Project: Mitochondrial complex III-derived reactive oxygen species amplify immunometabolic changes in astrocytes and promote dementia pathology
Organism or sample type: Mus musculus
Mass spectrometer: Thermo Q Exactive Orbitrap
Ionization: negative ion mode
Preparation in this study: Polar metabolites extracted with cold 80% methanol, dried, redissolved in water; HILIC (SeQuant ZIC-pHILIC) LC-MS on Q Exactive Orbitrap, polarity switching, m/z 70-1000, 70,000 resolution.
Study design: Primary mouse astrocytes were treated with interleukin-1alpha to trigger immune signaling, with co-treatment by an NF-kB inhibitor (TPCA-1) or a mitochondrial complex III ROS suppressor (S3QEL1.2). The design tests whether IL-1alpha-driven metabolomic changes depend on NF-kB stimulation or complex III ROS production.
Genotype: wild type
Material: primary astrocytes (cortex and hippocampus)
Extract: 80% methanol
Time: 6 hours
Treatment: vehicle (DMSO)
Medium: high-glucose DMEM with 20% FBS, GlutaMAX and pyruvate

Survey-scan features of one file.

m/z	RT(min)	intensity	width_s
402.124	11.69	5.4e4	6
413.045	11.69	4.1e4	17
577.232	11.69	3.8e4	13
287.037	11.71	3.3e5	11
231.955	11.71	3.0e5	12
274.104	11.71	2.9e5	13
78.959	11.71	2.3e5	17
266.004	11.71	2.1e5	13
170.046	11.71	8.7e4	35
270.047	11.71	8.1e4	17
309.032	11.71	6.6e4	10
241.012	11.71	6.3e4	16
399.029	11.71	5.1e4	7
125.965	11.71	4.6e4	10
442.069	11.71	3.9e4	5
131.091	11.71	3.6e4	24
144.066	11.73	2.4e5	46
154.012	11.73	1.7e5	13
99.045	11.73	1.5e5	23
210.910	11.73	1.5e5	11
115.921	11.73	9.5e4	13
383.972	11.73	7.2e4	15
100.933	11.73	7.0e4	23
265.992	11.73	6.2e4	11
235.953	11.73	5.3e4	24
120.057	11.73	4.9e4	41
130.015	11.73	4.4e4	37
140.986	11.73	4.2e4	53
213.051	11.73	3.7e4	13
214.021	11.75	3.7e5	15
132.034	11.75	3.5e5	18
188.962	11.75	3.1e5	16
189.989	11.75	1.7e5	16
309.019	11.75	1.4e5	11
214.033	11.75	1.2e5	13
112.004	11.75	1.1e5	107
189.976	11.75	8.5e4	13
115.076	11.75	8.0e4	85
191.986	11.75	5.8e4	12
216.018	11.75	5.5e4	12
428.057	11.77	1.4e5	10
248.077	11.77	1.3e5	15
71.014	11.77	1.2e5	35
116.007	11.77	5.5e4	15
213.017	11.77	5.0e4	18
227.201	11.77	4.6e4	17
195.906	11.79	2.7e5	35
243.062	11.79	1.8e5	11
296.023	11.79	1.0e5	10
203.029	11.79	9.2e4	70
236.992	11.79	9.0e4	69
236.015	11.79	7.1e4	13
211.971	11.79	3.6e4	11
121.029	11.81	4.6e5	408
157.050	11.81	1.5e5	21
246.062	11.81	1.1e5	15
317.059	11.81	1.0e5	10
372.963	11.81	8.9e4	10
391.021	11.81	6.7e4	54
169.062	11.81	5.9e4	49
390.071	11.81	5.8e4	11
317.047	11.81	5.6e4	6
139.999	11.81	4.8e4	37
428.043	11.81	3.8e4	5
175.047	11.83	3.7e5	13
300.048	11.83	3.1e5	22
94.981	11.83	1.1e5	78
342.995	11.83	7.9e4	15
196.903	11.83	7.6e4	40
580.121	11.83	6.7e4	16
330.997	11.83	6.1e4	10
355.028	11.83	6.1e4	9
168.836	11.83	5.7e4	11
547.082	11.83	4.4e4	5
247.971	11.83	4.4e4	16
447.003	11.83	4.3e4	6
265.018	11.85	2.7e5	16
132.041	11.85	2.2e5	15
185.057	11.85	2.1e5	13
117.929	11.85	1.1e5	26
355.041	11.85	1.1e5	10
170.833	11.85	7.8e4	12
225.049	11.85	4.7e4	11
343.991	11.87	2.5e5	19
187.010	11.87	1.3e5	76
270.101	11.87	1.0e5	71
406.902	11.87	6.1e4	15
178.973	11.87	6.0e4	15
118.041	11.87	5.6e4	47
136.051	11.87	5.0e4	45
286.912	11.87	3.9e4	7
178.992	11.87	3.9e4	12
177.982	11.87	3.9e4	15
308.098	11.89	3.2e5	13
291.048	11.89	2.7e5	15
221.024	11.89	2.2e5	79
382.100	11.89	1.5e5	12
116.972	11.89	1.5e5	18
179.062	11.89	1.3e5	9
258.982	11.89	1.2e5	19
209.934	11.89	8.7e4	16
244.031	11.89	8.7e4	11
184.022	11.89	8.0e4	13
295.031	11.89	7.4e4	10
214.949	11.89	5.3e4	10
326.034	11.89	5.1e4	5
304.061	11.89	4.8e4	15
181.072	11.89	4.6e4	22
172.830	11.89	4.6e4	7
179.035	11.89	4.2e4	46
224.067	11.89	3.8e4	11
210.932	11.91	3.3e5	13
349.093	11.91	3.2e5	13
175.061	11.91	2.0e5	12
321.067	11.91	1.5e5	16
293.010	11.91	1.4e5	11
204.051	11.91	1.4e5	12
154.087	11.91	7.8e4	89
304.018	11.91	7.1e4	9
217.021	11.91	6.9e4	7
325.041	11.91	6.0e4	10
89.036	11.91	5.7e4	12
274.141	11.91	5.4e4	17
145.014	11.91	5.2e4	34
251.052	11.91	5.1e4	12
295.018	11.91	4.9e4	7
200.056	11.93	1.5e5	15
217.019	11.93	9.2e4	11
199.967	11.93	8.2e4	11
257.979	11.93	7.3e4	7
131.071	11.93	7.2e4	55
259.970	11.93	6.4e4	9
115.051	11.93	6.3e4	62
295.006	11.93	6.0e4	9
118.969	11.93	5.7e4	13
323.078	11.93	4.7e4	11
325.125	11.93	4.4e4	9
80.917	11.93	4.2e4	13
97.029	11.93	4.1e4	44
242.052	11.95	4.2e5	15
222.015	11.95	3.7e5	12
194.046	11.95	3.1e5	16
281.030	11.95	2.3e5	10
175.025	11.95	2.2e5	12
125.024	11.95	2.2e5	83
197.970	11.95	2.1e5	11
282.023	11.95	1.8e5	11
334.007	11.95	1.8e5	9
176.056	11.95	1.6e5	16
304.044	11.95	1.4e5	16
303.012	11.95	1.2e5	10
252.997	11.95	1.0e5	12
228.965	11.95	9.6e4	10
165.055	11.95	6.8e4	99
304.005	11.95	6.2e4	10
285.026	11.95	5.8e4	19
313.018	11.95	5.6e4	9
253.092	11.95	4.8e4	10
257.114	11.95	4.8e4	7
155.065	11.95	4.8e4	13
149.061	11.95	4.5e4	55
297.107	11.95	4.5e4	9
217.003	11.95	4.1e4	39
121.040	11.95	3.7e4	21
161.035	11.95	3.6e4	38
312.025	11.97	2.4e5	10
253.009	11.97	2.2e5	9
237.988	11.97	1.4e5	10
239.061	11.97	8.6e4	10
268.983	11.97	7.7e4	15
365.001	11.97	7.5e4	5
547.168	11.97	7.1e4	9
157.014	11.97	6.3e4	23
179.045	11.97	6.1e4	18
335.000	11.97	6.1e4	6
276.987	11.97	5.8e4	11
438.984	11.97	5.3e4	10
284.098	11.97	5.3e4	12
394.016	11.97	5.2e4	5
142.015	11.97	4.9e4	75
178.044	11.97	4.7e4	28
245.078	11.97	4.6e4	9
150.056	11.97	4.2e4	41
256.236	11.97	4.1e4	52
185.118	11.97	3.6e4	10
265.083	11.99	2.6e5	11
266.088	11.99	2.1e5	16
162.023	11.99	1.8e5	12
282.033	11.99	1.7e5	23
240.063	11.99	1.6e5	9
260.980	11.99	1.5e5	18
179.066	11.99	1.4e5	10
192.911	11.99	1.1e5	32
179.049	11.99	1.1e5	10
447.138	11.99	7.1e4	9
248.023	11.99	6.1e4	17
78.919	11.99	4.3e4	18
189.040	11.99	4.1e4	23
351.069	12.01	3.2e5	12
260.088	12.01	1.2e5	17
445.082	12.01	6.9e4	12
177.078	12.01	6.5e4	82
438.101	12.01	5.2e4	5
375.015	12.01	4.8e4	7
334.054	12.03	2.2e5	16
171.041	12.03	2.1e5	12
360.011	12.03	1.5e5	21
277.033	12.03	1.4e5	19
217.989	12.03	9.6e4	13
405.091	12.03	9.2e4	9
404.024	12.03	8.4e4	7
276.039	12.03	8.0e4	21
227.202	12.03	5.0e4	18
331.072	12.03	4.9e4	11
182.013	12.03	4.7e4	10
165.030	12.03	4.4e4	35
215.067	12.03	4.1e4	10
152.996	12.03	4.0e4	17
115.023	12.03	3.7e4	6
95.976	12.05	3.7e5	16
343.020	12.05	3.7e5	11
212.962	12.05	3.7e5	11
326.961	12.05	3.5e5	10
270.931	12.05	2.4e5	12
193.035	12.05	2.1e5	15
156.030	12.05	2.1e5	20
412.074	12.05	1.8e5	9
310.071	12.05	1.7e5	11
373.029	12.05	1.5e5	7
175.038	12.05	1.2e5	9
219.978	12.05	9.7e4	12
466.167	12.05	9.5e4	10
478.089	12.05	9.0e4	12
267.988	12.05	8.0e4	11
80.975	12.05	8.0e4	12
359.055	12.05	7.9e4	13
269.941	12.05	7.3e4	39
230.973	12.05	6.9e4	7
344.971	12.05	6.5e4	7
338.109	12.05	6.3e4	11
250.980	12.05	4.8e4	5
318.059	12.05	4.7e4	10
273.966	12.05	4.5e4	7
228.028	12.05	4.3e4	7
116.934	12.05	3.9e4	10
253.050	12.07	3.0e5	10
382.042	12.07	2.7e5	10
351.047	12.07	1.7e5	11
261.038	12.07	1.2e5	9
158.952	12.07	1.1e5	7
189.052	12.07	8.3e4	10
313.044	12.07	7.0e4	13
374.022	12.07	6.6e4	15
144.012	12.07	5.5e4	10
393.073	12.07	5.5e4	9
373.016	12.07	5.3e4	12
584.066	12.07	5.0e4	6
103.004	12.07	4.7e4	16
204.026	12.07	4.6e4	63
593.078	12.07	4.3e4	7
246.062	12.07	3.9e4	11
138.056	12.07	3.9e4	21
292.019	12.09	3.4e5	13
443.046	12.09	3.1e5	10
346.054	12.09	2.3e5	9
288.006	12.09	2.3e5	10
562.083	12.09	7.1e4	9
154.015	12.09	7.1e4	47
250.973	12.09	6.5e4	10
519.040	12.09	6.0e4	12
87.045	12.09	5.4e4	62
139.051	12.09	5.2e4	57
168.030	12.09	4.7e4	33
311.977	12.09	4.0e4	7
267.975	12.09	4.0e4	7
632.100	12.11	3.5e5	9
508.012	12.11	2.4e5	16
211.026	12.11	1.7e5	10
323.028	12.11	1.6e5	12
259.022	12.11	1.4e5	10
654.083	12.11	1.3e5	9
309.954	12.11	8.6e4	7
517.112	12.11	8.5e4	10
291.083	12.11	7.9e4	6
865.115	12.11	6.5e4	6
274.008	12.11	6.0e4	12
201.017	12.11	4.9e4	29
503.999	12.11	4.5e4	7
501.030	12.11	3.9e4	5
120.981	12.13	3.9e5	11
289.995	12.13	1.7e5	9
179.014	12.13	1.6e5	76
443.033	12.13	9.8e4	10
843.135	12.13	8.8e4	6
370.054	12.13	5.3e4	7
222.063	12.13	5.3e4	18
180.030	12.13	3.6e4	16
387.071	12.13	3.6e4	7
177.040	12.15	4.8e5	408
637.057	12.15	1.1e5	10
243.027	12.15	9.2e4	11
824.175	12.15	4.6e4	7
314.013	12.15	4.5e4	12
659.039	12.15	4.3e4	10
114.936	12.18	6.5e4	30
322.043	12.18	5.0e4	11
419.053	12.18	4.0e4	11
341.004	12.20	4.1e5	11
344.038	12.20	2.4e5	10
331.043	12.20	1.4e5	9
342.956	12.20	8.5e4	6
638.127	12.20	7.9e4	7
332.038	12.20	7.5e4	9
349.054	12.20	4.9e4	6
431.070	12.20	4.8e4	5
302.028	12.20	4.4e4	6
325.944	12.20	4.1e4	5
510.009	12.20	3.9e4	11
591.062	12.20	3.7e4	5
324.945	12.22	4.3e5	9
380.026	12.22	2.8e5	9
228.957	12.22	2.5e5	9
99.006	12.22	1.9e5	70
476.074	12.22	1.3e5	7
839.091	12.22	1.3e5	7
817.110	12.22	1.3e5	9
248.957	12.22	7.1e4	9
684.050	12.22	7.0e4	6
248.965	12.22	3.6e4	6
628.056	12.24	3.6e5	6
380.944	12.24	1.3e5	5
335.157	12.24	1.3e5	12
460.086	12.24	1.2e5	9
183.041	12.24	1.2e5	13
688.065	12.24	9.6e4	6
201.052	12.24	4.3e4	16
363.033	12.24	3.7e4	5
265.974	12.26	3.0e5	7
329.028	12.26	2.2e5	5
497.101	12.26	2.1e5	12
257.034	12.26	1.5e5	13
307.151	12.26	1.3e5	12
112.052	12.26	1.1e5	15
269.916	12.26	1.1e5	6
136.991	12.26	8.3e4	82
151.521	12.26	8.0e4	6
346.893	12.26	7.8e4	6
329.987	12.26	7.1e4	16
344.023	12.26	5.7e4	18
362.031	12.26	4.6e4	6
399.009	12.28	3.3e5	4
430.021	12.28	6.6e4	7
193.953	12.30	3.0e5	7
194.901	12.30	2.2e5	6
388.065	12.30	2.2e5	4
224.023	12.30	2.2e5	5
358.000	12.30	1.4e5	5
288.998	12.30	1.3e5	18
257.007	12.30	1.1e5	8
704.051	12.30	1.0e5	5
186.041	12.30	8.5e4	13
192.014	12.30	6.6e4	6
108.045	12.30	4.4e4	49
178.884	12.32	3.2e5	8
241.059	12.32	2.4e5	13
503.959	12.32	1.6e5	6
151.051	12.32	7.9e4	131
116.983	12.32	7.2e4	6
387.117	12.32	5.8e4	10
73.029	12.34	4.5e5	14
195.016	12.34	4.3e5	6
445.052	12.34	3.9e5	16
523.998	12.34	3.1e5	6
99.009	12.34	3.0e5	19
404.053	12.34	1.9e5	6
79.966	12.34	1.5e5	10
166.015	12.34	1.3e5	16
264.952	12.34	1.2e5	18
339.036	12.34	1.0e5	6
154.975	12.36	3.7e5	5
236.902	12.36	2.6e5	24
100.004	12.36	1.7e5	410
78.954	12.36	1.1e5	5
73.215	12.36	6.6e4	20
314.892	12.38	4.5e5	17
184.986	12.38	3.0e5	13
78.955	12.38	2.5e5	6
173.009	12.38	1.9e5	7
184.061	12.38	9.0e4	83
214.996	12.40	3.9e5	8
198.917	12.40	3.4e5	25
782.807	12.40	3.2e5	16
140.976	12.40	3.0e5	18
79.966	12.40	2.6e5	8
277.033	12.40	2.5e5	10
475.989	12.40	6.3e4	7
139.980	12.40	6.1e4	8
83.014	12.40	4.8e4	22
77.885	12.40	4.0e4	17
96.962	12.42	3.5e5	17
